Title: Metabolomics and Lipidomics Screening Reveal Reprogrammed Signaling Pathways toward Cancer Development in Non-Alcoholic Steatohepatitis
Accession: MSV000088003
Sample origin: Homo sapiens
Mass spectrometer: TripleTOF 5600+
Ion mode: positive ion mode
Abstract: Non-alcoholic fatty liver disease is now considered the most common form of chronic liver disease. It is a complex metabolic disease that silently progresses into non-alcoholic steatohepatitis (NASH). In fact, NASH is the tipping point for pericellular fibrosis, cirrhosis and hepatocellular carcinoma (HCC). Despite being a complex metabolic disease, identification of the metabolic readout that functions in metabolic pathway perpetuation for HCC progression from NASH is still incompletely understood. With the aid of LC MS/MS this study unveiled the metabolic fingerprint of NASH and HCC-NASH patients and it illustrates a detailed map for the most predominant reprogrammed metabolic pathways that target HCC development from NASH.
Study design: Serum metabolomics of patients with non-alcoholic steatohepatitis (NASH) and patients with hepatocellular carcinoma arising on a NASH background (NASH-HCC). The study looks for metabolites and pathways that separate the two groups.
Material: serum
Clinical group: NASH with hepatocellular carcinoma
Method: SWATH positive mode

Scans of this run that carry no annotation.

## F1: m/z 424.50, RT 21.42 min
415.3139   100; 403.3181   93; 421.3368   86; 239.1481   63; 385.3073   60; 405.3359   59; 417.3174   49; 419.3205   37; 387.3246   37; 413.3400   35; 389.3126   34; 377.3220   33; 404.3224   32; 416.3121   32; 422.3382   32; 133.0894   31; 375.3205   31; 361.3090   29; 391.3308   29; 384.0776   28; 407.3160   26; 401.3248   25; 411.3195   23; 371.2937   23; 409.3160   22; 406.3269   21; 418.3212   21; 383.2928   21; 386.3148   20; 359.2955   18; 397.3147   17; 373.3096   17; 281.2447   17; 161.1331   16; 399.3274   16; 420.3250   15

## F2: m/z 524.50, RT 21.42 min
501.3946   100; 505.3322   87; 519.4026   86; 517.3899   85; 513.3555   80; 507.3517   78; 515.3727   71; 503.3209   69; 499.3817   67; 475.3846   60; 503.4064   50; 493.3916   48; 491.3753   46; 473.3651   46; 509.3798   46; 502.3983   44; 518.3964   42; 521.4196   41; 506.3366   40; 508.3538   37; 520.4095   34; 249.1873   33; 279.2321   32; 405.3021   31; 514.3627   31; 504.3253   31; 281.0536   30; 500.3862   30; 483.3860   29; 457.3705   27; 505.4145   26; 504.4147   25; 516.3763   24; 407.3193   24; 487.3783   24; 485.3977   24

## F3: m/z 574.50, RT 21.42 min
559.3946   100; 557.3748   100; 519.4051   51; 555.3468   50; 517.3916   46; 551.3737   44; 279.2326   40; 558.3787   36; 560.4005   36; 561.4091   32; 537.4158   30; 535.4002   29; 571.3405   26; 563.4332   24; 562.4169   24; 552.3789   24; 550.6294   23; 501.3945   20; 520.4103   20; 553.3986   20; 556.3506   20; 518.3914   18; 570.4525   18; 569.3066   16; 521.4171   16; 543.4138   15; 565.3599   15; 545.4161   13; 515.3705   13; 539.4349   13; 560.4680   13; 561.4778   13; 563.3333   12; 567.2842   12; 572.3482   12; 538.4141   12

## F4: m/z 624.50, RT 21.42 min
619.4351   100; 621.4188   90; 617.3978   85; 611.3333   84; 605.4382   77; 601.3971   72; 615.4423   65; 618.4162   64; 603.4202   63; 607.4522   59; 609.4669   59; 620.4187   56; 610.1849   56; 613.3329   51; 616.4289   47; 606.4395   47; 591.4532   44; 614.4803   42; 613.4188   42; 604.4154   40; 610.4492   40; 611.1824   39; 355.0711   38; 622.4182   35; 589.4464   33; 602.4022   32; 615.3566   30; 608.4476   29; 279.2343   27; 571.4384   27; 573.4526   26; 603.5104   24; 607.3573   22; 608.3709   21; 612.1837   20

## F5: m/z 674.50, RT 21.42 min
184.0722   100; 663.4261   33; 661.5203   29; 659.3851   22; 665.4221   21; 661.4056   21; 667.4047   21; 651.4445   18; 669.4252   17; 664.4251   17; 671.4147   15; 655.3684   15; 662.5319   14; 658.5057   13; 657.4218   13; 656.4402   12; 662.4102   12; 650.4484   12; 653.4051   12; 672.4531   12; 659.4792   9; 660.3994   9; 666.4472   9; 658.3873   8; 657.3537   8; 652.4529   8; 309.2784   8; 654.4492   7; 670.4027   6; 668.4559   6; 647.3557   6

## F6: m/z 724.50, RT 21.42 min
701.5570   100; 184.0732   81; 702.5629   61; 703.5645   26; 680.4396   16; 185.0765   12; 704.5617   10; 713.4825   9; 719.5654   9; 681.4425   9; 715.4988   8; 707.4890   7; 664.4651   7; 718.5312   6; 705.4612   5; 682.4562   5; 716.4968   4; 309.2763   4; 708.4703   4; 700.4905   4; 701.4044   4; 721.5104   4; 709.4449   4; 706.5133   4; 717.4852   4; 720.5573   4; 715.3484   4; 711.4663   4; 706.4439   4; 540.4750   4; 705.5766   3

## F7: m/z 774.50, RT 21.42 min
758.5673   100; 759.5705   65; 184.0721   34; 760.5751   22; 772.5759   20; 737.4519   10; 756.5493   9; 757.5566   9; 761.5746   8; 185.0757   7; 738.4534   6; 770.5185   6; 767.5543   5; 766.5690   5; 768.5414   4; 739.4595   4; 755.5451   3; 769.5270   3

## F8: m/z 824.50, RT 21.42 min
820.5292   100; 806.5715   62; 821.5317   51; 808.5855   42; 807.5719   32; 822.5326   31; 804.5530   29; 184.0742   27; 809.5823   21; 805.5499   21; 761.4526   18; 818.5115   12; 811.5360   11; 810.5831   11; 815.5493   10; 802.5375   10; 819.5190   9; 762.4592   8; 812.5544   8; 800.5700   8; 814.5640   8; 785.4417   7; 816.5818   6; 787.4762   6; 763.4600   6; 803.5344   6; 801.5599   5; 745.4792   5; 162.9571   4; 817.5761   4; 816.5049   4; 575.5045   4; 813.5202   3

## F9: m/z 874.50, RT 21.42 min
599.5046   100; 859.5261   69; 870.5514   57; 575.5046   49; 856.5278   42; 603.5359   41; 600.5074   41; 855.5410   38; 864.5624   37; 860.5589   35; 854.5379   35; 853.5444   29; 874.5019   29; 872.5522   28; 863.5526   27; 865.6358   26; 796.5179   25; 601.5154   24; 858.5318   21; 871.5490   20; 852.5332   19; 739.5164   19; 577.5184   18; 867.5427   18; 857.4908   17; 871.4703   17; 857.5540   16; 855.4769   15; 865.5208   15; 604.5371   14; 797.5391   14; 851.5495   14; 576.5131   14; 868.5280   14; 627.5430   13; 861.5333   13

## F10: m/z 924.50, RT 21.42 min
627.5253   100; 924.5068   90; 901.5239   77; 625.5173   66; 911.6034   46; 921.5049   40; 914.5743   38; 908.5187   37; 902.5900   37; 903.5216   37; 626.5175   35; 910.5439   32; 909.5341   32; 628.5243   31; 796.5280   30; 919.4708   28; 911.4651   28; 905.5189   28; 887.5914   28; 913.5106   26; 920.4865   25; 917.6216   24; 507.3268   24; 912.4724   22; 905.5844   22; 885.5405   22; 491.3289   21; 493.3517   21; 907.5878   20; 913.9929   19; 624.5115   19; 922.4882   19; 913.4365   19; 906.5793   19; 915.5369   19; 913.6235   19

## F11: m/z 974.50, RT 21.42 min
954.6141   100; 971.5817   97; 961.4653   88; 957.6189   69; 951.6287   69; 962.4636   66; 962.5891   64; 971.6877   59; 956.6283   57; 963.4738   55; 965.5782   52; 965.4957   52; 531.3454   49; 489.3546   47; 967.5257   47; 960.5555   47; 567.2612   46; 950.5096   46; 971.3932   45; 955.5963   45; 965.0714   45; 959.4062   45; 501.3168   44; 969.6329   43; 964.5733   42; 739.5375   41; 529.3276   41; 507.3476   40; 963.5947   40; 954.4194   40; 953.6188   40; 966.1022   38; 970.6676   38

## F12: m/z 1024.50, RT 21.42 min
1019.6005   100; 1003.6404   82; 1013.5965   81; 1006.6443   74; 575.3679   71; 1022.6465   66; 1020.6110   62; 1008.6387   62; 1007.6454   60; 1009.6381   60; 1002.5960   60; 559.3921   59; 595.3302   54; 1001.6044   53; 573.3474   52; 1005.6476   50; 585.2762   48; 1014.6655   46; 1011.5273   46; 1014.5880   45; 1019.4884   44; 1003.2178   44; 796.5070   43; 1021.6254   41; 739.5182   41; 1010.4590   41; 529.2784   41; 1015.7830   41; 1008.7911   41; 1003.4030   41; 611.2949   40; 589.2632   39; 557.3328   38; 1017.3907   38; 1006.5121   37; 1001.6910   37

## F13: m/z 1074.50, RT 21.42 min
1063.6235   100; 1064.6267   66; 1056.6791   61; 1071.7028   60; 1069.7355   47; 1068.6614   44; 1058.6447   43; 796.5299   43; 1066.7100   42; 1060.5867   40; 739.5157   37; 1069.6226   37; 1067.6841   36; 1054.5635   36; 699.4681   35; 567.2763   34; 1065.6466   34; 1052.7202   34; 1051.5848   34; 1063.7164   33; 1057.6681   32; 1059.6644   32; 1053.5527   31; 641.3561   31; 597.3328   31; 589.3188   31; 1067.5715   30; 613.3340   30; 1055.5774   29; 1061.6769   28; 585.2856   28; 1065.7296   27; 1051.6956   27; 611.3137   27; 651.2725   27; 575.3752   26

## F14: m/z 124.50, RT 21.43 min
59.0484   100; 118.0836   79; 65.0379   54; 58.0641   34; 108.0801   25; 91.0531   23; 77.0368   22; 122.0931   21; 73.0635   21; 121.0280   19; 93.0590   19; 79.0529   17; 107.0719   17; 109.0112   13; 81.0687   12; 120.0398   12; 106.0663   12; 119.0829   11; 72.0802   11; 59.0689   11; 70.0628   11; 92.0485   11; 115.0563   11; 109.0726   10; 100.0768   10; 105.0665   10; 120.0837   9; 80.0490   9; 78.0378   9; 114.0876   9; 69.0700   7; 61.0273   7; 114.8896   7; 56.0491   6; 55.0514   6; 121.0696   6

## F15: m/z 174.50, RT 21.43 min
158.1546   100; 149.0228   34; 159.1557   21; 135.1029   19; 135.0459   15; 170.0954   14; 57.0709   13; 121.0705   13; 158.0937   12; 93.0702   12; 119.0874   12; 105.0710   11; 155.0862   11; 123.1190   11; 102.0911   11; 115.0546   11; 133.0628   10; 81.0701   10; 163.0375   10; 69.0698   10; 117.0563   9; 77.0378   9; 73.0657   9; 162.1231   9; 172.1115   9; 171.0986   9; 156.0411   8; 151.1139   8; 159.0708   8; 129.0691   8; 65.0394   8; 152.1428   8; 150.1298   8; 67.0557   8; 107.0486   8; 59.0496   7

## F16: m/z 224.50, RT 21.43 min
205.1568   100; 149.0212   80; 220.1807   45; 105.0682   25; 93.0675   24; 219.1736   24; 119.0846   23; 206.1588   21; 177.0527   20; 81.0687   18; 95.0841   18; 91.0542   18; 121.1015   18; 107.0828   17; 217.1066   17; 189.1595   16; 133.0992   16; 121.0313   16; 207.1715   16; 67.0530   15; 135.1151   14; 159.0626   14; 129.0708   14; 79.0546   14; 140.9974   14; 135.0790   14; 145.1018   14; 203.1455   14; 221.1577   13; 161.1282   13; 214.0867   13; 131.0835   13; 150.0237   12; 69.0680   12; 221.1972   11; 147.1151   11

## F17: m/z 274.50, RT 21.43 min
149.0236   100; 150.0273   13; 205.0872   7; 256.2674   6; 270.2810   5; 256.3005   4; 81.0695   4; 95.0849   4; 57.0693   4; 121.0282   3; 135.1170   3; 67.0536   3

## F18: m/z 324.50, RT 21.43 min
313.2761   100; 239.2383   31; 314.2796   26; 315.1713   14; 304.3005   13; 57.0702   11; 151.0998   11; 147.0811   10; 95.0866   10; 321.3133   9; 71.0863   9; 249.1873   9; 233.2242   9; 109.1021   9; 312.3636   9; 257.2507   8; 319.2898   8; 81.0704   8; 121.0998   8; 133.0979   8; 291.2264   8; 149.1344   7; 69.0707   7; 311.1689   7; 279.2333   6; 303.3100   6; 320.2838   6; 123.1175   6; 240.2427   6; 83.0866   6; 312.1770   6; 135.1171   6; 315.2917   6; 287.2342   6; 285.2363   5; 67.0550   5

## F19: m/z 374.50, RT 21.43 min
338.3438   100; 149.0255   54; 195.1244   50; 359.2967   30; 353.2700   25; 339.3467   25; 363.3224   24; 133.0883   22; 321.3186   20; 355.0753   19; 365.2877   18; 355.2776   18; 371.3009   17; 317.2526   17; 357.2805   17; 289.2499   16; 371.2542   16; 129.0585   15; 151.0987   14; 372.2963   14; 349.2921   14; 89.0599   14; 368.3109   13; 361.3108   13; 333.2956   13; 364.2935   13; 369.3165   13; 345.2794   12; 347.2943   12; 343.2657   12; 119.0864   11; 81.0709   11; 305.2472   10; 95.0866   10; 135.1168   10; 350.2980   10

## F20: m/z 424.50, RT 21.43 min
415.3194   100; 403.3203   82; 421.3340   81; 385.3101   64; 405.3364   62; 239.1479   58; 389.3094   40; 401.3142   39; 387.3257   39; 377.3306   37; 419.3191   34; 416.3106   33; 417.3351   30; 404.3220   28; 375.3234   27; 133.0936   26; 409.3141   25; 384.0774   25; 361.3091   24; 371.2976   24; 391.3133   22; 422.3377   22; 418.3283   21; 397.3138   20; 407.3144   20; 411.3214   19; 386.3122   19; 399.3297   19; 373.3064   19; 367.3008   17; 359.2916   17; 413.3359   16; 379.3081   16; 417.2927   16; 119.0853   14; 281.2433   14

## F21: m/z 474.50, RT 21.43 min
459.3045   100; 463.3457   76; 449.3634   73; 461.3216   66; 431.3524   66; 447.3514   63; 467.3712   62; 465.3638   59; 417.3568   58; 445.3345   56; 455.3535   49; 429.3424   49; 415.3561   48; 433.3650   47; 460.3056   46; 469.3441   44; 279.2338   44; 405.3581   43; 451.3499   43; 457.3666   42; 413.3419   41; 435.3539   41; 403.3560   40; 427.3237   39; 223.1699   38; 437.3456   38; 283.1790   36; 441.3632   36; 401.3407   35; 471.3534   35; 419.3487   34; 464.3553   33; 439.3578   31; 453.3437   30; 450.3655   30; 462.3407   29

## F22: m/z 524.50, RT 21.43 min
501.3943   100; 519.4027   90; 517.3881   89; 505.3291   86; 503.3205   80; 513.3551   79; 507.3469   70; 515.3735   69; 499.3785   61; 475.3816   52; 509.3779   45; 518.3924   43; 493.3892   41; 521.4166   40; 473.3641   38; 502.3970   38; 520.4053   38; 503.4032   37; 506.3327   35; 491.3722   35; 249.1857   34; 514.3614   34; 516.3732   33; 504.3283   33; 508.3547   32; 405.3030   30; 279.2335   29; 457.3681   28; 485.3897   27; 281.0531   27; 483.3810   26; 419.3487   23; 510.3798   23; 465.3777   22; 476.3812   22; 500.3822   22

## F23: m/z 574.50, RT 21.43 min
557.3748   100; 559.3926   93; 555.3492   57; 551.3751   51; 561.4125   50; 519.4059   43; 517.3909   39; 279.2346   38; 560.3973   37; 558.3810   36; 571.3408   31; 550.6299   28; 552.3779   28; 553.3773   27; 563.4296   26; 559.4672   23; 556.3507   23; 562.4183   22; 537.4156   22; 535.4050   21; 518.3936   19; 501.3965   19; 570.4528   17; 520.4099   17; 560.4705   15; 567.2907   15; 569.3118   15; 572.3409   15; 561.4802   15; 521.4182   15; 545.4205   14; 564.4202   14; 569.4199   13; 565.3480   13; 551.6341   13

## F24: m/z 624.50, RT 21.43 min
621.4147   100; 611.3274   97; 615.4430   95; 619.3956   89; 605.4256   87; 601.3912   79; 603.4128   79; 607.4492   78; 617.3802   72; 610.1774   68; 616.4399   63; 620.4102   60; 617.4480   60; 614.4789   57; 613.3198   55; 606.4352   55; 602.3984   52; 611.1926   51; 604.4177   48; 622.4206   48; 608.4177   48; 355.0687   47; 609.4579   44; 619.4698   43; 618.3754   39; 613.4258   39; 610.4662   38; 601.4733   37; 591.4559   36; 609.3716   33; 612.1799   32; 279.2303   31; 614.3434   30; 589.4398   28; 573.4536   27; 615.3273   26

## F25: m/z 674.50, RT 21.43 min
184.0729   100; 661.5258   34; 663.4310   27; 657.3836   25; 664.4296   22; 661.4091   22; 665.4378   20; 651.4436   19; 662.5217   17; 667.4202   16; 653.4161   15; 659.3876   13; 666.4315   12; 669.4025   12; 658.5092   11; 650.4539   11; 660.3995   10; 654.4210   10; 655.4227   10; 671.4039   9; 647.3571   9; 662.4138   9; 309.2782   9; 655.3524   7; 641.4233   7; 651.2685   7; 658.3966   7; 672.4479   6; 659.4422   6

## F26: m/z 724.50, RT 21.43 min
701.5583   100; 184.0733   85; 702.5622   56; 703.5688   25; 680.4453   14; 704.5666   10; 716.4939   9; 707.4990   9; 185.0766   9; 681.4421   7; 664.4639   7; 719.5768   7; 715.5102   6; 708.4813   5; 718.5475   5; 713.5002   5; 709.4481   5; 309.2807   4; 682.4470   4; 701.4116   4; 705.4453   4; 700.4919   4; 720.5688   3; 705.5619   3; 717.4944   3; 711.4843   3; 706.5310   3; 722.5234   3

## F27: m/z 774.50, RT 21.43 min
758.5660   100; 759.5714   63; 184.0723   35; 760.5734   23; 772.5757   19; 737.4448   12; 761.5793   8; 185.0757   7; 757.5726   7; 756.5467   7; 738.4538   7; 770.5190   6; 771.5173   5; 766.5629   5; 767.5511   4; 768.5503   4; 754.5278   3

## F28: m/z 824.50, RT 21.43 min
820.5272   100; 806.5683   59; 821.5292   48; 808.5882   44; 807.5764   34; 822.5350   33; 184.0733   31; 804.5525   28; 809.5867   25; 805.5552   20; 761.4490   18; 818.5082   13; 810.5755   12; 811.5490   11; 762.4554   10; 814.5585   10; 802.5457   9; 801.5502   8; 815.5426   8; 812.5214   7; 819.5094   7; 549.4803   6; 816.5378   6; 800.5536   6; 803.5228   6; 575.5004   6; 785.4529   6; 763.4625   5; 813.5229   5; 566.5236   4; 162.9558   4; 787.4700   4; 745.4666   4; 621.4889   3

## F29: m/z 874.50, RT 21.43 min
599.5016   100; 575.5012   62; 600.5052   61; 859.5238   61; 603.5280   56; 857.5466   47; 858.5846   41; 851.5555   41; 861.5303   39; 855.5319   38; 860.5297   38; 874.5027   37; 601.5164   32; 854.5595   32; 852.5161   31; 856.5197   30; 796.5093   26; 864.5356   26; 863.5447   26; 604.5258   25; 870.4677   25; 576.5042   23; 871.5662   23; 870.5574   22; 869.5508   22; 835.5270   22; 867.5449   22; 862.5140   22; 871.4673   19; 854.4759   19; 627.5251   18; 853.5026   18; 853.5646   17; 872.4891   17; 623.5067   16

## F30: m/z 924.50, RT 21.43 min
901.5140   100; 625.5184   85; 904.5831   70; 627.5335   65; 910.5908   64; 920.4777   62; 903.5447   56; 914.5964   48; 911.4478   46; 916.6335   46; 628.5303   45; 924.5087   44; 913.4623   44; 902.5279   43; 912.4445   42; 906.6125   40; 907.5247   40; 915.5431   40; 906.5485   37; 912.6113   36; 913.6173   36; 796.5203   35; 887.5528   33; 909.5220   33; 917.5469   31; 916.4567   30; 885.5370   29; 499.2769   29; 626.5158   27; 915.1029   27; 904.4738   27; 890.5617   27; 529.3330   26; 505.2639   25; 921.5020   25

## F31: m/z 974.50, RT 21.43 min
954.6512   100; 963.4887   89; 960.6008   88; 739.5141   83; 529.3247   82; 956.6095   77; 531.3491   73; 966.5739   73; 971.6417   71; 972.6571   71; 962.6696   70; 967.6223   69; 964.4854   67; 545.2855   64; 551.3143   60; 969.6179   59; 543.2888   59; 965.6688   55; 493.3356   53; 968.4756   53; 970.6733   50; 491.3727   49; 951.6360   49; 507.3691   48; 965.5742   47; 961.6057   47; 957.5609   47; 954.4173   47; 527.3080   47; 508.3896   46; 541.2662   44; 820.4933   44; 958.6799   43; 577.4014   42; 515.3710   40

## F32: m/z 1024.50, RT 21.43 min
1019.6124   100; 739.5321   68; 1011.6527   66; 1005.6500   64; 1020.6035   59; 575.3766   59; 1006.4785   58; 543.2907   56; 1004.6335   54; 796.5202   52; 1013.5648   51; 1015.5807   51; 1003.5919   51; 552.4236   50; 515.2708   50; 1017.6262   49; 1020.5461   49; 579.2661   47; 1012.5870   47; 1009.6059   47; 1003.6727   47; 1001.6473   47; 1018.5665   43; 1014.5825   43; 1011.4721   43; 551.3170   40; 1019.4219   39; 1006.6462   39; 1008.6220   39; 1003.3627   39; 533.3748   38; 547.3453   37; 529.3286   37

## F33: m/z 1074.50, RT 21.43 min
1063.6346   100; 1065.6449   63; 1067.6768   47; 796.5239   42; 1071.6675   42; 1069.6805   40; 1056.7181   37; 1058.6057   35; 631.2641   35; 1052.6121   35; 1064.6213   33; 1057.6387   32; 1068.6749   31; 1061.5189   31; 593.3071   30; 613.3333   30; 1057.7515   29; 1051.7087   29; 1060.6709   28; 1056.5632   28; 597.3514   28; 1070.5602   27; 563.2617   27; 1070.7197   25; 1064.6887   25; 1068.7067   25; 1053.6040   24; 1072.6024   24; 1066.6559   24; 1062.6056   23; 1057.4366   23; 1059.6361   23; 635.3647   23; 573.3605   23; 1051.4764   22

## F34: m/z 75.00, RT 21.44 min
59.0495   100; 53.0024   14; 61.0304   8; 69.0452   7; 53.0394   6; 65.0399   5; 60.0475   5; 55.0540   5; 70.0647   4; 58.0297   4; 73.0655   3

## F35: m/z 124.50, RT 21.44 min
118.0856   100; 59.0480   67; 58.0639   54; 121.0268   37; 65.0378   33; 77.0376   23; 122.0938   23; 59.0722   21; 91.0540   21; 79.0522   19; 108.0772   18; 72.0783   17; 107.0710   16; 114.0885   15; 121.0884   15; 73.0625   12; 81.0693   12; 95.0539   12; 93.0607   12; 61.0592   11; 55.0536   11; 58.0270   10; 119.0841   9; 60.0452   9; 119.0523   9; 106.0642   9; 93.0353   9; 70.0639   9; 109.0066   8; 109.0823   8; 96.0811   8; 116.0582   8; 61.0334   7; 67.0502   7; 103.0531   7; 82.0678   7

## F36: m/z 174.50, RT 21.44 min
158.1542   100; 149.0230   32; 156.0823   16; 135.1073   14; 170.0926   14; 135.0418   13; 163.0408   12; 159.0884   12; 159.1596   12; 151.1097   12; 102.0921   11; 67.0555   10; 105.0702   10; 77.0378   10; 115.0555   10; 93.0653   10; 118.0861   9; 172.1089   9; 150.0289   9; 153.0696   9; 171.1082   8; 117.0575   8; 172.1702   8; 162.1187   8; 163.1228   8; 121.0313   8; 79.0525   8; 57.0711   8; 69.0704   8; 55.0552   8; 153.1278   7; 146.0919   7; 142.0756   7; 168.0848   7; 108.0431   7; 156.0426   7

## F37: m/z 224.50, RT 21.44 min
149.0216   100; 205.1570   92; 220.1815   47; 129.0677   33; 93.0691   29; 219.1710   28; 207.1734   27; 91.0528   27; 121.0996   25; 131.0811   25; 206.1623   24; 214.0863   23; 215.1799   23; 107.0853   23; 163.1471   22; 217.1085   22; 145.1009   22; 81.0680   21; 105.0681   21; 177.0532   21; 119.0859   20; 135.0797   19; 149.0932   19; 95.0849   18; 140.9975   18; 69.0677   18; 161.1312   18; 79.0537   18; 128.0621   17; 159.0649   17; 204.1463   16; 148.0853   15; 222.1104   15; 189.1665   15; 55.0537   15; 57.0682   14

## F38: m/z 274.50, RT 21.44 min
149.0243   100; 150.0281   13; 256.2650   8; 205.0864   5; 67.0553   5; 81.0706   4; 121.0299   4; 95.0854   4; 256.3008   4; 270.2826   3; 57.0699   3; 263.2401   3; 107.0855   3

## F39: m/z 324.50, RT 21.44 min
313.2726   100; 314.2740   35; 304.2974   25; 239.2339   22; 151.0961   18; 249.1884   16; 315.1642   16; 311.1704   15; 321.3114   15; 291.2263   14; 147.0813   13; 240.2405   12; 281.2512   12; 309.2797   11; 133.0968   11; 81.0689   11; 57.0692   11; 135.1154   10; 307.2559   10; 319.2848   10; 95.0840   10; 312.3169   10; 71.0848   10; 255.1111   9; 69.0684   9; 109.0992   9; 311.2900   9; 289.2202   9; 306.2514   8; 123.1155   8; 149.1328   8; 322.3100   8; 312.3625   8; 293.2380   7; 303.1703   7; 83.0854   7

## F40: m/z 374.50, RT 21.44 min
338.3453   100; 149.0246   89; 195.1227   53; 339.3459   29; 167.0342   21; 363.3122   21; 133.0885   20; 355.2834   18; 371.2981   18; 361.3127   15; 349.2751   14; 337.2764   14; 359.2947   13; 371.2563   13; 357.2776   13; 368.3141   13; 353.2555   12; 321.3178   12; 333.2891   12; 151.0974   12; 369.2665   11; 317.2469   11; 367.3119   10; 257.1841   10; 57.0699   10; 347.3044   9; 135.1179   9; 343.2702   9; 89.0605   9; 370.3402   9; 341.0931   8; 71.0858   8; 159.1179   8; 355.0688   8; 322.3190   8; 345.2821   8
